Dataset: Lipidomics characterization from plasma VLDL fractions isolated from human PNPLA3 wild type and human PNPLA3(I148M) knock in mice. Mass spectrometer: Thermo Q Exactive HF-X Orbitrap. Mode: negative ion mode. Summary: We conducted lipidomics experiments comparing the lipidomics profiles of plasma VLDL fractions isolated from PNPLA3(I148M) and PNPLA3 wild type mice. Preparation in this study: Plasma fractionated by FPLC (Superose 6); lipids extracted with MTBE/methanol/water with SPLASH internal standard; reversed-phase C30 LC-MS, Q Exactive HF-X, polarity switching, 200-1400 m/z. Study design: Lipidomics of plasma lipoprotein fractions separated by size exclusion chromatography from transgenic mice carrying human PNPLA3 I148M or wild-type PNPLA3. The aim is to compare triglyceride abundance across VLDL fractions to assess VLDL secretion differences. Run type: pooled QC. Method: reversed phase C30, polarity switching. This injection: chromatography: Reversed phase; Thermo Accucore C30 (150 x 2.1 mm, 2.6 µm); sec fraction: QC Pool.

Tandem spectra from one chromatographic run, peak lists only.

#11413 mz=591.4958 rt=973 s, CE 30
523.5102[1000] / 59.0128[623] / 387.2930[473] / 437.4600[466] / 431.3945[461] / 193.0614[423] / 166.8160[406] / 197.9942[401]

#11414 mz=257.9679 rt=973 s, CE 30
128.0092[1000] / 171.9554[122] / 145.9408[118] / 101.8546[64] / 142.9685[64] / 64.0935[62] / 104.0073[59] / 53.0592[56] / 92.0488[56]

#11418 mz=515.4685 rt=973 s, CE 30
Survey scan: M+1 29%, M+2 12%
210.7549[1000] / 195.9440[540] / 103.9701[526] / 139.1082[490] / 371.1388[469] / 62.0345[466] / 70.9506[466] / 86.8862[450]

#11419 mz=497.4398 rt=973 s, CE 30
481.4083[1000] / 91.0209[627] / 59.0127[331] / 150.9955[129] / 95.8887[129] / 262.0653[123] / 50.9082[123] / 191.0445[108]

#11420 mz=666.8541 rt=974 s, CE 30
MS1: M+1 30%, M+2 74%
115.9197[1000] / 100.9327[640] / 158.9749[621] / 91.0209[361] / 341.9330[343] / 121.0610[330] / 561.5934[321] / 414.1662[312] / 138.8943[302]

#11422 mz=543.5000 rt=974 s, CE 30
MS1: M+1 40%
210.8269[1000] / 210.8146[382] / 417.2290[112] / 56.0056[97] / 272.8347[92] / 364.8481[90]

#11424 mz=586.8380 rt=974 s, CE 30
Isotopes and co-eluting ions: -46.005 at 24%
211.2055[1000] / 198.9360[110] / 198.7658[107] / 104.9107[106] / 416.0100[105] / 202.0734[95] / 318.0455[94] / 87.0245[92] / 289.1469[92] / 179.0281[89]

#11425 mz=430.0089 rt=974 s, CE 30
128.0092[1000] / 404.9256[106] / 283.2856[87] / 57.9519[85] / 266.8455[81] / 62.9058[80]

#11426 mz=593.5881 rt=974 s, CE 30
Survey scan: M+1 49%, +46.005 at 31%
59.0127[1000] / 593.5870[775] / 91.0210[487] / 448.3787[285] / 290.0403[281] / 286.1700[251] / 321.1862[248] / 122.9765[246] / 163.9221[245] / 184.1052[240]

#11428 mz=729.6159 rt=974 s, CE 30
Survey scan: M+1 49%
633.0027[1000] / 343.8446[977] / 255.1380[928] / 141.9404[850] / 79.0861[837] / 278.1811[796]

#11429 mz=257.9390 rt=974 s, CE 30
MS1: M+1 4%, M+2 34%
257.9389[1000] / 128.0091[226] / 211.0071[168] / 171.9558[55] / 152.9702[14] / 135.0241[13]

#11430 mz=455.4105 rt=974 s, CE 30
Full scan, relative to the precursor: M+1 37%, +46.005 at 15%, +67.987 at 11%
455.4103[1000] / 251.1411[80] / 411.3835[79] / 99.0697[78] / 237.1809[77] / 68.8857[75] / 99.0739[65]

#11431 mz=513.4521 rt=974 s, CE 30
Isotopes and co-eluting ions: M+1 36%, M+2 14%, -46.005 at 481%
513.4512[1000] / 93.0166[467] / 91.0209[362] / 421.4038[157] / 301.0960[149] / 493.4468[137] / 276.7104[129] / 198.8567[118] / 105.9732[117] / 154.9058[103]

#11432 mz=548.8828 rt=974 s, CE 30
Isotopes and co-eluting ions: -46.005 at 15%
66.8956[1000] / 100.0257[918] / 294.1582[768] / 137.1587[697]

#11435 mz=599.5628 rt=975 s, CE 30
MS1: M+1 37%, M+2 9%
91.0210[1000] / 521.8560[678] / 213.1992[661] / 154.1657[651] / 150.9502[648] / 488.2443[646] / 64.0689[623]

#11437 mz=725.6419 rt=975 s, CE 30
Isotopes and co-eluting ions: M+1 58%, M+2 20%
224.0356[1000] / 178.9096[933] / 140.8853[913] / 207.9283[874] / 658.8539[827] / 344.6747[826] / 191.0941[820] / 598.7637[817] / 60.8944[807] / 209.9627[805]

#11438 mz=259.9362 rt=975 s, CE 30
259.9360[1000] / 53.9028[40] / 61.9873[39] / 52.0265[37] / 74.1028[33]

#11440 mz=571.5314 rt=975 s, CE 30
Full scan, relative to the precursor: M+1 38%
210.7238[1000] / 210.7368[751] / 302.5905[354] / 437.0142[179] / 426.5645[160] / 414.8147[158] / 138.7120[158] / 359.5501[146] / 188.5977[139] / 72.7961[135]

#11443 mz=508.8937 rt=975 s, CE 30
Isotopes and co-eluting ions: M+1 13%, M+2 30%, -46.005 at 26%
210.2468[1000] / 59.0127[885] / 479.4832[394] / 210.2351[163] / 439.2498[66] / 377.7887[62] / 306.8439[59] / 400.0802[57] / 61.0771[57] / 202.1087[56]

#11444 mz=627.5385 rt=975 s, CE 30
210.2397[1000] / 210.2181[499] / 360.3197[330] / 210.2601[309] / 64.0938[307] / 522.8600[286] / 345.1486[273] / 210.1355[272] / 109.8973[263] / 441.3925[247]

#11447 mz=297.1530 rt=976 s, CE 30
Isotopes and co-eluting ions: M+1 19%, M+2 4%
297.1530[1000] / 281.0158[39] / 212.7807[34] / 212.7933[31] / 149.0085[22] / 264.9844[20] / 160.9751[19] / 97.0214[11] / 270.1367[11] / 107.0783[11]

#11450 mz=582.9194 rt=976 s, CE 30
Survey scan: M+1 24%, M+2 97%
566.5032[1000] / 93.0164[773] / 91.0210[760] / 71.0127[549] / 115.9196[525] / 164.2031[516] / 268.1425[516] / 485.5642[512] / 305.8345[509] / 73.9033[503]

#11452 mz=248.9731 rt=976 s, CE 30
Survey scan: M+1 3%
248.9731[1000] / 112.9845[30]

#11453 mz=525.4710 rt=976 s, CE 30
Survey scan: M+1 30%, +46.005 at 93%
509.4393[1000] / 91.0210[804] / 59.0128[156] / 75.0075[96] / 495.5063[96] / 507.0129[96] / 86.0176[95] / 74.9898[89] / 151.0351[86] / 152.8936[85]

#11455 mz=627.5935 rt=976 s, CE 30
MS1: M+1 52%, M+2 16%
501.8442[1000] / 169.0954[896] / 113.8666[877] / 91.0210[869] / 288.8449[857] / 324.2241[843] / 91.8735[838] / 74.0960[770] / 52.9016[714]

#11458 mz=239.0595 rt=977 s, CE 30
223.0280[1000] / 91.0210[65]

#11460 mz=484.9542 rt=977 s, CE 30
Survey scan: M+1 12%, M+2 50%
210.8313[1000] / 93.0167[277] / 210.8124[198] / 393.3745[142] / 91.0210[122] / 68.8980[116] / 369.0095[115] / 314.2781[115] / 264.9354[109] / 157.0450[108]

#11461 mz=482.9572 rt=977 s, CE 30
210.7665[1000] / 59.0127[341] / 452.4554[225] / 467.3916[140] / 476.0084[89] / 72.9921[89] / 138.9162[84] / 75.0075[81] / 391.6977[81] / 159.9015[79]

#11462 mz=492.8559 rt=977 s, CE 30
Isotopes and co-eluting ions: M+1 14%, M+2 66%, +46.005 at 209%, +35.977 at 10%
210.7541[1000] / 210.7731[649] / 97.0515[558] / 162.0040[521] / 154.0236[505] / 63.9464[497] / 162.8895[479] / 117.0351[464]

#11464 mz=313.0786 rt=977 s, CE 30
91.0210[1000] / 212.1481[72] / 212.1611[68] / 74.9896[61] / 297.0476[39]

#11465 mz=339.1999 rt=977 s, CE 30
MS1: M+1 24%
339.1999[1000] / 210.8909[130] / 210.8782[100] / 257.1924[19] / 84.9757[18] / 276.7024[18] / 62.0509[16]

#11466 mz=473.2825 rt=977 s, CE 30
473.2827[1000] / 211.2417[258] / 211.2547[150] / 153.0302[41] / 267.7509[41] / 389.1020[41] / 258.2690[39] / 106.0580[39] / 167.9518[38] / 417.9249[37]

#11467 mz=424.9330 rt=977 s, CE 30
59.0127[1000] / 210.8385[814] / 395.3894[289] / 210.8488[153] / 379.3947[105] / 117.8810[71] / 106.0846[67] / 246.9597[66] / 200.0717[65] / 206.0690[64]

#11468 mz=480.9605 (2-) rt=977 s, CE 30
451.4517[1000] / 214.5892[223] / 214.5774[217] / 409.3106[215] / 302.5991[176] / 210.8365[160] / 344.8752[135] / 210.8134[132] / 437.4385[121] / 372.9905[103]

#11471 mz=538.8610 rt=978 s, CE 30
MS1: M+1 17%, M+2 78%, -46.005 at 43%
59.0128[1000] / 508.5175[359] / 523.4533[197] / 91.0208[183] / 111.9186[141] / 58.8950[140] / 261.0001[133] / 66.9924[130] / 55.9122[120]

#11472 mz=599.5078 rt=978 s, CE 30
428.1898[1000] / 137.9199[968] / 150.9265[932] / 266.2859[923] / 452.2412[914] / 385.0118[854] / 322.2747[846] / 532.4381[841] / 153.9429[775]

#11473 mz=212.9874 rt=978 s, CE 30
128.0092[1000] / 168.9887[388] / 118.9232[245] / 112.9844[91] / 61.9873[52] / 166.9930[48] / 152.9669[39] / 58.0130[34] / 50.9425[32] / 181.9939[30]

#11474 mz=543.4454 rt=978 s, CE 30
428.9287[1000] / 521.1244[914] / 430.0561[906] / 119.9012[876] / 430.1093[874] / 137.9302[850]

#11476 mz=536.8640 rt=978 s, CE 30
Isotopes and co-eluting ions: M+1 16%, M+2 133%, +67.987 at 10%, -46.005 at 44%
59.0127[1000] / 445.9102[209] / 380.8983[202] / 176.2139[184] / 385.2420[183] / 377.4669[179] / 263.0426[177] / 160.0423[174] / 164.0123[173] / 189.7834[169]

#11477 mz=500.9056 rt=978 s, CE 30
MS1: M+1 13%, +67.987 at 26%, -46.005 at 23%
210.8154[1000] / 93.0167[210] / 478.4966[107] / 144.8623[105] / 435.8073[102] / 152.1892[101] / 386.7324[96] / 104.0154[91] / 153.1418[90] / 118.1371[86]

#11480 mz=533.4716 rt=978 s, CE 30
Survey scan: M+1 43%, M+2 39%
52.0247[1000] / 120.9270[988] / 169.1245[982] / 99.9433[980] / 72.0422[960]

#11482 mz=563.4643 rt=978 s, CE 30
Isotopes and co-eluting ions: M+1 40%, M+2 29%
59.0128[1000] / 495.4785[723] / 462.4767[656] / 500.4495[633] / 258.0382[616] / 363.2112[614] / 462.8280[596] / 243.0603[566] / 222.2509[550] / 195.0015[550]

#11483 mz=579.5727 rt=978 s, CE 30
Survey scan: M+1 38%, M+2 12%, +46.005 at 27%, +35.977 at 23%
210.9884[1000] / 579.5718[462] / 59.0128[398] / 210.9770[254] / 549.5654[187] / 511.4747[128] / 535.5450[125] / 381.4315[99] / 91.0211[93] / 208.7547[84]

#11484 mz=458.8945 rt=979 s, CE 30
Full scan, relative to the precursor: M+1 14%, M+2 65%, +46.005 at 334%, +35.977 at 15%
436.9680[1000] / 260.3161[914] / 361.9184[878] / 182.0601[844] / 302.9689[838] / 306.9227[827] / 54.0052[780] / 217.2071[779] / 94.9065[778] / 255.0966[709]

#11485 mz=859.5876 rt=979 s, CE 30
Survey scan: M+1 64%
158.9747[1000] / 115.9197[825] / 100.9326[604] / 168.0425[126] / 603.9973[123] / 821.4024[113] / 797.9999[100] / 224.2833[96] / 266.0099[83] / 200.8333[83]

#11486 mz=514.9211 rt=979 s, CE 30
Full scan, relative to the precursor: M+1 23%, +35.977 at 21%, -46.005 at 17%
210.6391[1000] / 214.5796[986] / 214.5915[899] / 302.6067[526] / 209.5006[365] / 210.6112[351] / 210.6584[343] / 75.8176[343] / 110.0867[334] / 102.0384[330]

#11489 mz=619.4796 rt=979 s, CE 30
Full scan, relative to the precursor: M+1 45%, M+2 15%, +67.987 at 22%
551.5420[1000] / 150.9882[977] / 448.4518[746] / 71.0186[719] / 127.0857[706] / 88.9141[688] / 150.0557[683] / 141.1152[661]

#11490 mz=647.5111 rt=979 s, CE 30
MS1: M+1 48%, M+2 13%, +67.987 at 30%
211.1659[1000] / 150.9884[186] / 277.0035[106] / 342.0184[99] / 466.8587[98] / 434.7559[98] / 381.9650[95] / 311.2302[93] / 77.9509[93] / 269.0193[93]

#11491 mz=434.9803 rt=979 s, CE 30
197.2191[1000] / 204.1696[931] / 334.0881[882] / 177.0973[859] / 381.4106[823] / 135.1395[807] / 366.8838[784] / 62.9365[761] / 170.9969[739] / 299.1079[736]

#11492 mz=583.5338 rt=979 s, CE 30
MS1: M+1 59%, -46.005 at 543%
583.5297[1000] / 93.0166[566] / 59.9104[116] / 91.0210[112] / 229.9677[104] / 204.0058[98] / 84.1041[94] / 139.0791[93] / 113.9553[92] / 118.1475[87]

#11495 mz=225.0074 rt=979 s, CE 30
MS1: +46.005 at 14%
225.0073[1000] / 210.2635[536] / 208.9762[165]

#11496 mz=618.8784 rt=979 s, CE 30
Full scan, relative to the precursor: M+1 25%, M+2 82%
150.9878[1000] / 115.9196[953] / 61.9874[713] / 339.8200[674] / 437.3498[654] / 145.0654[613] / 250.7609[604] / 52.9136[536] / 62.0841[527]

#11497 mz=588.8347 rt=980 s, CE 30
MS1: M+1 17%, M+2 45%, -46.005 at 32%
302.6079[1000] / 302.5871[344] / 252.4802[280] / 191.6997[277] / 71.3653[273] / 62.8465[247] / 232.3626[246] / 76.8200[241] / 321.2088[228] / 100.0591[221]

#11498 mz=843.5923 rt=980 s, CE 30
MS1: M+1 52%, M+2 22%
115.9197[1000] / 158.9747[879] / 100.9325[790] / 433.7669[230] / 437.7703[201] / 609.2560[198] / 698.1873[183] / 162.2067[179] / 834.5547[176] / 783.9763[172]

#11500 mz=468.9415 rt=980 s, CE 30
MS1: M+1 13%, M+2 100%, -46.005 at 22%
210.8901[1000] / 59.0127[203] / 71.0968[98] / 294.9198[89] / 428.8283[86] / 460.3896[83] / 146.9887[83] / 382.4087[82] / 310.8684[81] / 53.0490[80]

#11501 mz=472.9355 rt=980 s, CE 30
338.0918[1000] / 386.3463[942] / 200.0782[738] / 243.0131[722] / 188.9866[709] / 322.6821[690] / 145.8283[624]

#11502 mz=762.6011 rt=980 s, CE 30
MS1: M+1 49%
61.9872[1000] / 211.0050[222] / 210.9923[209] / 380.0385[46] / 579.7632[45] / 608.3155[44] / 520.5897[41] / 328.3314[41] / 105.9619[40]

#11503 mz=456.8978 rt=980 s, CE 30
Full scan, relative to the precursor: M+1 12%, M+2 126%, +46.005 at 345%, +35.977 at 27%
93.0166[1000] / 408.4708[400] / 381.3913[298] / 96.8848[275] / 445.7194[265] / 57.0774[263] / 63.9697[256] / 62.8854[254]

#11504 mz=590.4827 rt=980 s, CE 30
309.6687[1000] / 61.9872[931] / 100.0096[883] / 138.9435[871] / 113.8879[861] / 197.0924[836] / 80.0414[814] / 90.8605[799]

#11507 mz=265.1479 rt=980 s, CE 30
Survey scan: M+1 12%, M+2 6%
265.1479[1000] / 212.2485[174] / 96.9589[157] / 212.2615[122] / 112.9846[112] / 129.0124[61] / 128.0092[41] / 154.1491[40] / 62.0457[38] / 238.2647[34]
